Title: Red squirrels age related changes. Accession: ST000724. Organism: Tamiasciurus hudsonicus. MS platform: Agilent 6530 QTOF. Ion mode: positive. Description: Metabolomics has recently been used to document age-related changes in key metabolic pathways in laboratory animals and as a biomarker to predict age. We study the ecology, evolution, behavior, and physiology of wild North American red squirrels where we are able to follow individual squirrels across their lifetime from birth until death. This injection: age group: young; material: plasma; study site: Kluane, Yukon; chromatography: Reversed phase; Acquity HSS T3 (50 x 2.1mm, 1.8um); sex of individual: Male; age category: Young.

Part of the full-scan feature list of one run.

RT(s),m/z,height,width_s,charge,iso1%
1373,379.220,2.5e4,4,1,35
1373,551.434,2.2e4,4,-,-
1373,503.371,1.7e4,3,1,35
1374,585.378,2.2e5,7,1,32
1374,569.385,1.3e5,4,1,31
1377,567.370,1.3e5,7,1,33
1377,545.387,2.1e4,7,-,-
1378,583.365,7.3e5,4,1,33
1378,380.211,1.0e5,5,1,23
1378,321.211,8.0e4,5,1,19
1378,546.358,4.8e4,2,-,-
1378,603.466,4.6e4,4,1,40
1378,578.410,4.3e4,4,1,36
1378,332.292,4.3e4,3,-,-
1378,364.208,3.7e4,4,-,-
1378,310.310,2.9e4,3,1,22
1378,362.237,2.2e4,5,-,-
1378,378.207,2.0e4,4,-,-
1378,283.264,1.7e4,3,-,-
1378,547.373,1.6e4,3,1,23
1378,381.298,1.3e5,3,-,-
1378,339.185,2.4e4,5,1,22
1378,327.228,1.7e4,4,1,18
1379,574.386,1.4e5,2,1,32
1379,647.567,3.3e4,3,1,40
1379,812.542,2.3e4,3,1,51
1379,834.531,1.7e4,3,1,51
1379,552.404,8.8e4,3,1,32
1381,293.248,6.7e4,3,1,21
1381,315.230,2.4e4,3,1,23
1383,409.238,2.1e4,3,1,26
1388,365.246,2.0e5,3,1,24
1388,413.267,1.5e5,3,1,26
1388,343.263,7.0e4,3,1,25
1388,360.290,4.2e4,3,1,26
1388,391.285,2.8e4,3,1,26
1389,783.575,4.0e4,3,1,53
1389,416.374,2.3e4,3,-,-
1390,393.298,1.2e6,3,1,25
1390,763.607,2.4e5,2,1,48
1390,371.316,1.9e5,3,1,22
1390,319.264,4.9e5,3,1,21
1390,341.246,1.4e5,3,1,22
1390,179.109,5.8e4,3,2,21
1390,287.237,3.7e4,3,1,22
1390,338.237,3.1e4,2,2,47
1390,336.290,2.5e4,3,1,27
1390,567.371,2.4e4,2,-,-
1392,445.329,1.5e5,3,1,28
1392,440.372,1.7e4,4,-,-
1392,167.109,6.4e4,3,2,19
1392,314.237,3.3e4,3,2,45
1392,187.622,2.1e4,3,2,23
1393,295.264,1.5e5,3,1,21
1393,263.237,2.3e4,3,-,-
1393,317.245,2.2e4,3,1,21
1393,397.273,2.5e4,3,-,-
1394,423.254,8.7e4,4,1,23
1394,323.227,4.6e4,4,1,20
1394,407.254,2.8e4,3,1,34
1394,840.575,1.9e4,3,1,54
1394,812.545,1.8e4,3,1,46
1394,836.545,1.8e4,3,1,51
1394,607.497,1.7e4,4,1,46
1395,585.381,3.5e4,3,1,33
1395,364.254,3.2e4,4,-,-
1395,382.227,2.3e4,4,1,24
1396,583.366,1.8e4,3,1,35
1396,569.385,2.0e4,3,1,35
1398,360.325,3.0e5,3,1,24
1398,338.343,2.2e5,3,1,23
1399,580.434,4.0e4,4,1,34
1399,602.419,1.7e4,4,1,44
1399,630.367,2.1e4,4,1,33
1401,367.261,1.1e5,3,1,25
1401,345.279,3.6e4,3,1,24
1401,362.306,1.8e4,2,1,26
1402,321.279,5.3e4,4,1,23
1402,343.261,2.1e4,3,1,22
1403,816.575,2.7e4,5,1,47
1404,175.622,4.6e4,3,2,25
1404,453.335,2.4e4,6,1,31
1406,441.299,2.7e4,10,-,-
1410,297.279,4.7e4,3,1,22
1410,168.117,2.5e4,4,2,20
1410,188.630,2.4e4,4,2,24
1410,594.450,1.6e4,3,1,36
1411,541.354,6.8e4,3,1,32
1411,525.360,3.6e4,3,1,30
1414,141.959,1.9e4,55,-,-
1414,99.969,2.2e4,40,-,-
1416,145.955,2.7e4,55,-,-
1416,903.739,2.1e4,23,1,51
1416,143.959,6.7e4,55,-,-
1416,184.985,5.7e4,55,-,-
1416,853.727,1.9e4,16,1,62
1417,485.361,1.4e5,3,1,24
1417,445.369,5.0e4,3,1,31
1417,486.364,4.4e4,4,1,22
1419,567.371,1.9e4,5,1,37
1420,675.545,4.9e4,4,1,42
1420,697.527,1.9e4,4,1,41
1421,125.986,9.3e4,55,-,-
1422,555.371,7.4e4,3,1,30
1423,608.466,3.7e4,4,1,37
1423,630.447,1.6e4,4,1,39
1423,84.960,3.9e4,56,-,-
1423,539.376,3.7e4,3,1,31
1423,186.981,2.3e4,55,-,-
1423,140.995,1.9e4,55,-,-
1426,701.560,1.3e5,4,1,43
1426,723.543,5.3e4,4,1,46
1426,370.257,2.2e4,4,2,49
1427,641.407,1.9e5,4,1,37
1427,497.365,1.1e5,3,1,28
1427,971.737,2.1e4,3,1,60
1428,721.585,2.8e4,4,1,46
1428,625.412,2.6e4,3,1,38
1429,168.982,4.5e4,55,-,-
1430,877.728,1.0e5,22,1,60
1430,901.729,4.4e4,22,1,59
1432,711.543,1.0e5,3,1,40
1432,364.257,2.2e4,3,2,45
1432,481.370,1.8e4,3,1,32
1432,453.336,1.6e4,4,-,-
1432,719.571,2.4e4,5,1,47
1433,689.561,2.2e5,4,1,42
1433,469.365,5.7e4,2,1,32
1434,569.385,1.3e6,4,1,36
1434,429.373,5.9e4,3,1,29
1434,592.461,3.2e4,4,1,36
1434,293.179,2.9e4,3,2,36
1434,620.491,2.1e4,4,1,41
1434,564.430,3.1e5,4,1,33
1435,547.403,6.6e5,4,1,32
1435,839.569,4.9e4,3,2,104
1435,848.557,3.4e4,3,2,91
1435,754.537,2.5e4,6,1,50
1435,831.572,5.2e4,2,2,103
1436,823.574,5.3e4,4,2,103
1436,531.408,1.8e6,4,1,35
1436,553.390,1.4e6,6,1,35
1436,815.578,5.9e4,4,2,105
1436,604.497,3.4e4,7,1,37
1436,576.466,3.2e4,8,1,40
1437,730.538,6.8e4,4,1,46
1438,558.376,1.6e4,5,2,65
1438,285.181,3.6e4,4,2,36
1439,804.553,3.4e4,7,1,49
1439,780.555,3.0e5,4,1,49
1442,184.985,5.0e4,7,1,7
1442,168.983,4.0e4,7,1,17
1442,84.960,3.3e4,7,-,-
1442,145.955,2.3e4,7,1,9
1442,140.995,1.6e4,7,-,-
1442,125.986,8.0e4,7,-,-
1442,143.959,5.7e4,7,-,-
1442,877.726,2.5e4,4,1,63
1443,802.537,4.8e4,6,1,49
1443,99.969,1.9e4,7,-,-
1445,725.559,3.0e5,5,1,43
1445,371.767,3.8e4,6,2,27
1445,400.765,2.4e4,6,2,48
1445,380.252,1.8e4,5,2,44
1446,703.577,1.3e6,4,1,46
1446,722.546,3.9e4,4,2,83
1446,371.265,8.1e4,6,-,-
1447,852.552,3.5e4,4,1,54
1448,830.568,6.7e4,6,1,51
1449,768.554,4.3e4,4,1,46
1449,790.536,2.0e4,3,1,55
1450,828.554,2.5e5,3,1,53
1450,422.762,5.3e4,3,2,55
1450,806.571,6.3e5,4,1,51
1451,744.555,8.8e4,4,1,45
1451,766.537,2.6e4,3,1,47
1451,502.330,1.6e4,9,1,30
1453,782.571,1.2e6,5,1,51
1453,756.556,3.9e5,5,1,46
1454,778.537,7.7e4,7,1,49
1454,801.540,1.7e4,6,2,105
1454,804.553,2.7e5,9,1,49
1454,729.591,7.2e4,4,1,45
1454,397.755,1.8e4,7,2,47
1455,410.762,5.1e4,9,2,49
1455,751.573,1.9e4,4,1,45
1457,184.985,4.0e4,9,1,6
1457,145.954,1.9e4,9,1,9
1457,732.555,7.7e4,4,1,45
1457,125.986,6.5e4,9,-,-
1457,143.959,4.7e4,9,-,-
1457,754.537,3.8e4,4,1,45
1457,168.982,3.2e4,9,-,-
1457,84.960,2.7e4,9,-,-
1458,727.572,3.9e4,4,1,46
1458,792.551,1.7e4,6,1,47
1459,705.591,1.2e5,4,1,42
1459,770.570,3.5e4,6,1,52
1461,806.571,7.1e5,4,1,51
1461,828.553,2.3e5,4,1,52
